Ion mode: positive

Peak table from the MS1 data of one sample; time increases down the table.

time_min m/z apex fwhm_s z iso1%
15.52 600.383 1.7e1 5 - -
15.52 137.971 1.6e1 5 - -
15.53 566.530 6.5e1 15 - -
15.53 186.978 5.6e1 5 - -
15.53 588.503 4.4e1 6 - -
15.53 569.533 1.9e1 6 - -
15.53 182.966 7.4e1 22 - -
15.53 243.878 4.9e1 8 - -
15.53 648.599 4.0e1 6 - -
15.53 647.577 3.0e1 5 - -
15.53 301.134 1.5e1 4 - -
15.54 165.993 3.5e1 5 - -
15.54 484.458 2.3e1 5 - -
15.54 684.589 2.2e1 10 - -
15.54 527.502 1.7e1 5 - -
15.55 620.562 6.2e1 8 - -
15.55 581.539 3.3e1 3 - -
15.55 593.550 3.3e1 7 - -
15.56 678.651 2.4e1 6 - -
15.57 614.509 3.6e1 5 - -
15.57 553.517 3.4e1 9 - -
15.57 674.613 2.9e1 8 - -
15.57 523.478 2.1e1 2 - -
15.57 547.468 1.9e1 4 - -
15.58 578.531 7.9e1 24 - -
15.58 145.957 3.9e1 6 - -
15.58 520.455 3.4e1 13 - -
15.58 474.292 3.1e1 4 - -
15.58 595.558 3.0e1 11 - -
15.58 583.564 2.2e1 10 - -
15.58 103.962 1.9e1 14 - -
15.58 615.528 1.5e1 6 - -
15.58 608.572 5.8e1 12 - -
15.58 508.457 4.5e1 19 - -
15.58 528.512 3.3e1 14 - -
15.58 101.016 2.6e1 7 - -
15.58 518.439 2.0e1 4 - -
15.59 633.375 6.1e1 5 - -
15.59 616.374 5.5e1 4 - -
15.59 510.466 5.4e1 9 - -
15.59 615.364 5.0e1 4 - -
15.59 610.577 4.7e1 4 - -
15.59 648.591 4.5e1 4 - -
15.59 471.231 4.1e1 4 - -
15.59 586.492 3.5e1 12 - -
15.59 498.475 3.4e1 3 - -
15.59 115.969 2.9e1 14 - -
15.59 673.386 1.4e1 4 - -
15.60 574.497 4.6e1 19 - -
15.60 546.473 3.9e1 5 - -
15.60 690.637 2.2e1 7 - -
15.60 656.415 1.5e1 3 - -
15.60 163.992 1.4e1 6 - -
15.61 634.576 4.9e1 5 - -
15.61 383.243 4.8e1 4 - -
15.61 181.120 3.0e1 6 - -
15.61 649.604 2.5e1 5 - -
15.61 633.568 2.3e1 6 - -
15.61 486.238 2.0e1 7 - -
15.62 580.539 6.5e1 21 - -
15.62 338.325 5.0e1 4 - -
15.62 548.489 4.8e1 5 1 54
15.62 567.532 3.8e1 12 - -
15.62 603.530 3.2e1 5 - -
15.62 661.398 2.2e1 8 - -
15.62 485.248 1.3e1 6 - -
15.63 618.546 6.0e1 6 - -
15.63 337.258 2.6e1 5 - -
15.63 625.603 2.5e1 7 - -
15.63 715.159 2.5e1 7 - -
15.63 692.641 2.4e1 4 - -
15.63 583.391 1.4e1 4 - -
15.64 622.586 6.5e1 17 - -
15.64 596.574 4.7e1 7 - -
15.64 646.579 3.8e1 6 - -
15.64 562.501 6.2e1 8 - -
15.64 590.522 6.0e1 18 - -
15.64 540.514 5.4e1 21 - -
15.64 498.480 3.0e1 6 - -
15.65 661.588 2.3e1 5 - -
15.65 137.967 1.5e1 6 - -
15.65 102.134 1.4e1 3 - -
15.66 602.521 5.0e1 5 - -
15.66 630.555 5.0e1 10 - -
15.66 624.607 4.2e1 8 - -
15.66 560.480 4.1e1 5 - -
15.66 672.590 3.1e1 6 - -
15.66 542.518 2.3e1 4 - -
15.66 558.474 2.2e1 4 - -
15.66 533.454 2.1e1 5 - -
15.67 568.537 7.1e1 4 - -
15.67 338.329 6.2e1 4 - -
15.67 553.518 3.6e1 4 - -
15.67 628.552 3.6e1 4 - -
15.67 663.599 2.9e1 4 - -
15.67 715.133 2.2e1 10 - -
15.67 521.458 1.7e1 5 - -
15.67 117.963 1.6e1 10 - -
15.68 932.560 6.1e1 10 - -
15.68 602.535 5.9e1 8 - -
15.68 573.371 4.9e1 8 - -
15.68 593.539 4.7e1 5 - -
15.68 544.453 1.9e1 4 - -
15.69 531.377 7.6e1 5 - -
15.69 562.494 6.5e1 9 - -
15.69 512.481 5.3e1 13 - -
15.69 532.458 2.9e1 8 - -
15.69 692.662 2.4e1 5 - -
15.69 927.171 2.1e1 8 - -
15.69 804.480 1.6e1 6 - -
15.69 595.553 3.1e1 2 - -
15.69 605.552 2.7e1 4 - -
15.69 555.545 2.5e1 4 - -
15.69 556.529 2.5e1 6 - -
15.70 524.481 6.3e1 9 - -
15.70 365.254 6.1e1 3 - -
15.70 933.554 3.2e1 6 - -
15.70 500.474 1.8e1 4 - -
15.70 671.609 1.5e1 4 - -
15.71 140.996 5.5e1 11 - -
15.71 616.540 4.7e1 5 - -
15.71 520.456 3.5e1 3 - -
15.71 676.624 3.5e1 13 - -
15.71 484.470 2.4e1 4 - -
15.71 680.653 2.2e1 5 - -
15.71 738.633 1.7e1 3 - -
15.72 524.489 5.2e1 8 - -
15.72 565.509 4.4e1 6 - -
15.72 529.336 4.2e1 6 - -
15.72 678.648 2.7e1 5 - -
15.72 509.451 2.3e1 4 - -
15.73 608.580 6.4e1 9 - -
15.73 606.562 6.1e1 4 - -
15.73 588.510 5.4e1 18 - -
15.73 636.601 5.2e1 4 - -
15.73 630.547 4.7e1 8 - -
15.73 633.575 3.1e1 6 - -
15.73 639.588 2.8e1 6 - -
15.73 541.526 2.7e1 4 - -
15.73 558.463 2.5e1 6 - -
15.73 625.600 2.1e1 6 - -
15.74 658.571 3.7e1 8 - -
15.74 506.441 3.0e1 17 - -
15.74 783.521 2.5e1 6 - -
15.74 611.587 2.1e1 6 - -
15.74 158.964 2.1e1 11 - -
15.74 101.017 1.8e1 5 - -
15.75 540.503 6.4e1 6 - -
15.75 648.602 4.6e1 3 - -
15.75 101.013 2.0e1 6 - -
15.75 653.634 1.4e1 4 - -
15.75 568.547 6.7e1 8 - -
15.75 646.592 5.1e1 6 - -
15.75 600.384 4.9e1 5 - -
15.75 595.562 3.7e1 6 - -
15.75 607.558 3.6e1 6 - -
15.75 635.594 3.5e1 7 - -
15.75 583.574 2.7e1 5 - -
15.75 704.636 2.7e1 5 - -
15.75 470.440 2.5e1 4 - -
15.75 102.131 1.6e1 5 - -
15.75 136.028 1.4e1 6 - -
15.76 141.961 6.7e1 7 - -
15.76 579.528 4.8e1 21 - -
15.76 223.983 4.2e1 13 - -
15.76 599.384 3.7e1 7 - -
15.76 619.568 3.0e1 4 - -
15.76 383.259 2.5e1 5 - -
15.76 518.436 2.3e1 8 - -
15.76 927.164 2.2e1 10 - -
15.76 507.440 1.6e1 7 - -
15.77 610.577 5.4e1 8 - -
15.77 537.481 3.1e1 5 - -
15.77 554.371 2.8e1 3 - -
15.78 580.548 7.8e1 4 - -
15.78 576.512 7.7e1 31 - -
15.78 352.179 5.0e1 3 - -
15.78 574.495 4.9e1 9 - -
15.78 522.468 4.8e1 22 - -
15.78 563.500 4.3e1 19 - -
15.78 593.534 4.2e1 5 - -
15.78 529.346 3.9e1 7 - -
15.78 688.625 3.8e1 9 - -
15.78 637.597 3.6e1 11 - -
15.78 586.492 3.3e1 4 - -
15.78 572.478 2.9e1 7 - -
15.78 702.624 2.4e1 3 - -
15.78 511.478 2.2e1 7 - -
15.78 663.610 1.8e1 3 - -
15.79 538.500 7.5e1 56 - -
15.79 976.493 6.0e1 4 - -
15.79 591.524 5.3e1 7 - -
15.79 608.401 5.2e1 5 - -
15.79 553.358 4.3e1 4 - -
15.79 356.175 3.7e1 3 - -
15.79 413.249 3.6e1 10 - -
15.79 496.459 3.6e1 4 - -
15.79 569.543 3.3e1 7 - -
15.79 549.476 3.3e1 15 - -
15.79 101.513 2.7e1 7 - -
